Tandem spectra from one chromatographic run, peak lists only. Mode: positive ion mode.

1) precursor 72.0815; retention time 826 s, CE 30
53.0395  1
55.0551  18
56.0503  1
56.0584  1
57.0582  4
70.0658  4
72.0815  100

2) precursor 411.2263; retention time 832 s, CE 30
212.0948  100
213.0984  7
214.0902  1

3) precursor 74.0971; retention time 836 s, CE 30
55.0551  1
72.0815  29
74.0971  100

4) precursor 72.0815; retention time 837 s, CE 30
55.0551  4
57.0582  1
70.0659  1
72.0815  100

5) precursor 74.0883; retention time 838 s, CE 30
55.0551  3
72.0815  100

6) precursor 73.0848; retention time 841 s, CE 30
55.0551  43
57.0582  11
73.0848  100

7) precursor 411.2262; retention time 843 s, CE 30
72.0815  1
212.0949  100
213.0986  7
259.2037  2
325.1631  1

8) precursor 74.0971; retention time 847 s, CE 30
55.0551  2
72.0815  85
74.0971  100

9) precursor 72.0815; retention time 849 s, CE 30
55.0551  2
72.0814  100

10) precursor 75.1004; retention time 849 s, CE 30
58.0660  25
59.0686  9
73.0848  91
75.1004  100

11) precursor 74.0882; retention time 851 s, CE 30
55.0551  3
72.0815  100
74.0882  17

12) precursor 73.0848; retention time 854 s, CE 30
55.0551  29
73.0848  100

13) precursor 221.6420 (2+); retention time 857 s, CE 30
57.0707  24
84.0449  37
84.0813  100
94.0655  67
129.1021  23
130.0862  87
203.1500  44
205.1180  49
221.6421  29
223.1438  84

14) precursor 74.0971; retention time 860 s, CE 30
55.0551  1
72.0815  62
74.0971  100

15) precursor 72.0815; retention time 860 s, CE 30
55.0551  2
72.0814  100

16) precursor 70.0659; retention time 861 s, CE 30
53.0395  1
68.0502  3
70.0659  100

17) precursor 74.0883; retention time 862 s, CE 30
55.0551  2
72.0815  100

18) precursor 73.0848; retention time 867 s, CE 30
55.0551  60
57.0582  12
73.0848  100

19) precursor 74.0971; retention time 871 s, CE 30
55.0551  2
72.0815  20
74.0971  100

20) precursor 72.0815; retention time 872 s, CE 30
55.0551  8
57.0581  2
70.0658  2
72.0814  100

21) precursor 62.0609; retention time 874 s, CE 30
53.9413  1
60.0452  35
60.0565  8
60.0727  2
60.0816  8
62.0608  100

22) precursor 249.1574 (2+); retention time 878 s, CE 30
84.0449  96
84.0813  75
90.0918  63
186.0219  93
226.6467  73
240.6440  80
241.9870  100
250.9870  71
351.2383  81
369.2487  59

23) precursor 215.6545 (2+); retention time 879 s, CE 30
53.0395  11
57.0707  13
95.0495  11
105.0450  7
141.0003  100
142.0038  10
158.0269  70
214.0903  39
214.0996  7
215.6546  44

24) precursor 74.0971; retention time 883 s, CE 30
55.0551  2
72.0815  5
74.0971  100

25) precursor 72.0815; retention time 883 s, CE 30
53.0395  1
55.0551  24
56.0503  1
56.0585  1
57.0582  4
70.0659  29
72.0815  100

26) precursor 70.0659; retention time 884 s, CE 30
68.0502  2
70.0659  100

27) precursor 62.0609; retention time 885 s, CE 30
60.0452  12
60.0564  2
60.0727  1
60.0816  2
62.0609  100

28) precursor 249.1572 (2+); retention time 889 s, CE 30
84.0449  100
84.0813  78
101.0713  44
101.1076  51
130.0498  45
226.6467  59
240.6439  57
249.1574  44
351.2383  63
369.2490  43

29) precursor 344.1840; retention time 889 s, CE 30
212.0948  100
213.0984  8
214.0905  2

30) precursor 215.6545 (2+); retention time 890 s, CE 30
53.0395  11
57.0707  12
95.0495  12
105.0450  7
141.0003  100
142.0038  8
142.9962  7
158.0268  70
214.0902  24
215.6546  22

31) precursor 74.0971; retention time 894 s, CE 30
55.0551  2
72.0815  6
74.0971  100

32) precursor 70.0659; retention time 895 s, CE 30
68.0502  2
70.0659  100

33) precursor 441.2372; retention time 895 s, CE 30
212.0949  100
213.0988  7
214.0909  1
309.1376  4

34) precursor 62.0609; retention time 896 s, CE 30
60.0452  23
60.0565  5
60.0727  1
60.0817  4
62.0609  100

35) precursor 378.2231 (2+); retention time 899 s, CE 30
84.0815  11
88.0398  40
100.0761  74
110.0715  51
116.0709  18
133.0972  100
156.0767  40
279.1424  56
309.6941  24
378.2245  45

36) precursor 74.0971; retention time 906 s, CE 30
55.0551  1
72.0815  6
74.0971  100

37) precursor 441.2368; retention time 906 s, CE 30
212.0948  100
213.0984  8
214.0902  1

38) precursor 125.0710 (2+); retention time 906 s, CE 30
55.0551  73
76.0949  27
81.0453  28
109.0762  84
110.0715  45
123.0554  28
123.0805  100
123.0998  33
125.0709  52
195.0876  36

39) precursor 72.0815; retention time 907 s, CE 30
53.0395  1
55.0551  24
56.0504  1
56.0584  1
57.0582  4
68.0501  1
70.0659  37
72.0815  100

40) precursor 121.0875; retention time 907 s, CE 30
58.9959  3
73.0759  15
73.0848  3
74.0792  100
76.0222  9
76.0948  14
86.9904  3
119.0720  4
119.0808  3
121.0875  32

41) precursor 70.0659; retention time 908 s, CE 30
68.0502  3
70.0659  100

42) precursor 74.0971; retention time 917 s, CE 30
55.0551  1
72.0815  6
74.0971  100

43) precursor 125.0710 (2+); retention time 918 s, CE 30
55.0551  62
76.0949  24
100.0248  22
109.0763  56
110.0715  41
123.0553  25
123.0806  100
123.0998  28
125.0711  45
195.0875  32

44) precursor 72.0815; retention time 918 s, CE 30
53.0395  1
55.0551  20
56.0504  1
56.0585  1
57.0582  4
70.0659  17
72.0815  100

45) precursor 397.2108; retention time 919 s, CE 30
74.0971  3
212.0948  100
213.0985  7
266.1608  2

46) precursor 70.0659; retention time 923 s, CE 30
53.0395  1
68.0502  3
70.0658  100

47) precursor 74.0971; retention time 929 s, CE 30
55.0551  1
72.0815  5
74.0971  100

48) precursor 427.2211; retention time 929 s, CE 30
212.0948  100
213.0983  7
243.1451  1

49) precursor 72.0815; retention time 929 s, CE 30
53.0395  1
55.0551  21
56.0503  1
56.0584  1
57.0581  4
70.0658  10
72.0815  100

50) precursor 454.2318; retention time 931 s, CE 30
142.9479  3
212.0948  100
213.0986  8
238.1155  2

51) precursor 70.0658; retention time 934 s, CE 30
53.0394  1
68.0502  4
70.0658  100

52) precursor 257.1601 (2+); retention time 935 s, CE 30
84.0814  66
86.0969  100
129.1022  80
212.0946  53
223.1437  31
240.1340  23
255.1647  34
257.1606  32
259.1286  62
400.2294  26

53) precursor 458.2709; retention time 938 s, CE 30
74.0971  6
199.1078  2
209.0920  16
212.0949  2
214.0906  10
216.1340  16
226.1184  24
227.1225  2
243.1449  100
244.1487  11

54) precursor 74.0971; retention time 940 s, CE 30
55.0551  1
72.0815  5
74.0971  100

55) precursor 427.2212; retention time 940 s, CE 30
132.0113  2
212.0949  100
213.0986  8

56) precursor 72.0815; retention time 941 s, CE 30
53.0395  1
55.0551  19
56.0504  1
56.0584  1
57.0582  4
70.0658  8
72.0815  100

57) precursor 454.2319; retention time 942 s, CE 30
212.0948  100
213.0985  8
214.0906  1

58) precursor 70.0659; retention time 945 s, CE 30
53.0031  1
53.0394  1
68.0502  5
70.0659  100

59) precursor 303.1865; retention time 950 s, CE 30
73.0759  6
74.0792  100
84.0813  3
116.1005  4
117.1039  66
213.1233  3
240.1445  3
245.1279  4
301.1388  4
303.1862  3

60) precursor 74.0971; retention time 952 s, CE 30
55.0551  1
72.0815  5
74.0971  100

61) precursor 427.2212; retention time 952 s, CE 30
212.0948  100
213.0985  7

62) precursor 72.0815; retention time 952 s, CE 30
53.0395  1
55.0551  22
56.0504  1
56.0585  1
57.0582  5
70.0659  7
72.0815  100

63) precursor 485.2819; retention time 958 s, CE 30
84.0810  1
129.1022  3
167.0812  1
209.0918  10
226.1182  18
227.1217  2
243.1448  100
244.1489  12

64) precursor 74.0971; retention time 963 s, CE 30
55.0551  1
72.0815  5
74.0971  100

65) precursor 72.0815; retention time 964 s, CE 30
53.0395  1
55.0551  21
56.0503  1
56.0584  1
57.0582  5
70.0659  8
72.0815  100

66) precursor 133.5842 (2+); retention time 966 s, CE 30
55.0551  45
70.0659  29
72.0815  12
73.0655  25
86.0969  100
110.0715  23
116.0707  19
116.0982  22
125.0710  22
195.0875  44

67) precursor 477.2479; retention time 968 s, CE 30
212.0949  100
213.0990  5
266.1607  2

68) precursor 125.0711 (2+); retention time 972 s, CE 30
55.0551  40
106.0289  11
109.0762  11
110.0715  28
122.0713  14
123.0553  100
123.0805  20
125.0709  12
167.0926  15
195.0874  19

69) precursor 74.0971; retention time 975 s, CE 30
55.0551  1
72.0815  4
74.0971  100

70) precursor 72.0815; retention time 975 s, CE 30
53.0395  1
55.0551  21
56.0503  1
56.0584  1
57.0581  5
70.0658  7
72.0815  100

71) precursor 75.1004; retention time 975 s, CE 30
58.0660  21
75.1004  100

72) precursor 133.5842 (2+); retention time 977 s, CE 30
55.0551  66
70.0658  28
73.0655  31
86.0969  100
88.0947  30
110.0715  31
116.0707  22
116.0982  27
125.0710  34
195.0874  54

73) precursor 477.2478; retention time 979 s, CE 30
212.0948  100
213.0986  8
214.0904  2
266.1611  1

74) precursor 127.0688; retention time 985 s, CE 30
55.0551  7
82.0657  100
84.0633  2
84.0814  3
85.0668  5
100.0760  5
110.0424  3
110.0602  2
111.0457  16
127.0687  22

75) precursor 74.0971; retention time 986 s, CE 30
55.0551  1
72.0815  4
74.0971  100

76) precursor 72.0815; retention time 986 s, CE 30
53.0395  1
55.0551  22
56.0504  1
56.0585  1
57.0582  5
70.0658  6
72.0815  100

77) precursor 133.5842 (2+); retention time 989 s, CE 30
55.0551  28
70.0659  24
72.0815  17
73.0655  28
86.0969  100
98.0604  15
115.0868  30
116.0708  16
116.0982  17
195.0875  22

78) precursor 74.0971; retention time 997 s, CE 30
55.0551  1
72.0815  4
74.0971  100

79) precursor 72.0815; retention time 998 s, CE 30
53.0395  1
55.0551  20
56.0504  1
56.0585  1
57.0582  5
70.0659  6
72.0815  100

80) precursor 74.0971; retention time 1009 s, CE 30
55.0551  1
72.0815  5
74.0971  100

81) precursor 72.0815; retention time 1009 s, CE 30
53.0395  1
55.0551  21
56.0503  1
56.0584  1
57.0582  5
70.0658  8
72.0815  100

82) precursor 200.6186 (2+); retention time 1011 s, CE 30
74.0971  41
84.0813  55
123.0805  52
129.1021  48
150.0766  50
175.1188  100
178.1079  42
192.1053  71
199.1077  96
209.0920  49

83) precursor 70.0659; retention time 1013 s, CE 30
68.0503  2
70.0659  100

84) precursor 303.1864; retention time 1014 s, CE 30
73.0758  6
74.0792  100
116.1004  6
117.1038  77
245.1281  3
303.1868  9

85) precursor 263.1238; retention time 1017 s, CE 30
60.0444  3
76.0391  3
89.0423  2
125.0621  4
126.0654  21
127.0687  46
128.0721  100
129.0753  8
137.0628  3
138.0662  5

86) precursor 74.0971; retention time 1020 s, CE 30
55.0551  1
72.0815  5
74.0971  100

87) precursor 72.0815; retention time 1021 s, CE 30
53.0395  1
55.0551  24
56.0503  1
56.0584  1
57.0582  5
70.0659  15
72.0815  100

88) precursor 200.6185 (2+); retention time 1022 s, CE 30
84.0812  49
123.0804  23
139.0864  30
150.0767  49
167.0816  22
175.1188  100
181.0969  21
192.1052  80
199.1073  48
209.0918  41

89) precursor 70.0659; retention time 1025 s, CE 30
68.0502  3
70.0658  100

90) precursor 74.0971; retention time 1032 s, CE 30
55.0551  1
72.0815  4
74.0971  100

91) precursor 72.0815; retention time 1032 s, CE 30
53.0395  1
55.0551  21
56.0504  1
56.0584  1
57.0582  5
70.0659  8
72.0815  100

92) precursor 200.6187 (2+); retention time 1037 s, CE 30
70.0658  30
84.0813  74
129.1022  44
141.0657  94
150.0768  38
175.1187  77
183.0876  100
192.1052  55
199.1075  79
209.0917  43

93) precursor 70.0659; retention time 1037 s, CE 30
68.0501  3
70.0659  100

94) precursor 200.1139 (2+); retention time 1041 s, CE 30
84.0814  12
123.0805  10
129.1022  7
141.0658  21
175.1189  14
181.0968  6
183.0875  23
192.1054  11
198.1850  19
200.1140  100

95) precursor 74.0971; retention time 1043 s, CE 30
55.0551  1
72.0815  4
74.0971  100

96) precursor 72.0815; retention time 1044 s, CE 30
53.0395  1
55.0551  23
56.0504  1
56.0585  1
57.0582  5
70.0659  7
72.0815  100

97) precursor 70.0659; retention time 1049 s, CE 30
53.0031  1
68.0502  4
70.0659  100

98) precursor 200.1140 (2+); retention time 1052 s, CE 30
84.0813  8
123.0806  7
129.1023  4
141.0657  24
158.0923  6
175.1187  3
183.0875  25
198.1486  3
198.1850  13
200.1140  100

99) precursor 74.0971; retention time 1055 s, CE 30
55.0551  1
72.0815  4
74.0971  100

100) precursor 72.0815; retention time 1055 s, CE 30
53.0395  1
55.0551  22
56.0503  1
56.0584  1
57.0581  5
70.0658  5
72.0815  100

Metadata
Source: Mus musculus gut microbiota
Mass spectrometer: Thermo Q Exactive Orbitrap
Sample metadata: treatment: 13C-inulin; material: culture medium of fecal microbiota; dose: 4 g/L; time: 24 h; method: HILIC positive mode; matrix: Media
Dataset: Analysis of metabolites in gut microbioal culture media and microbial cells
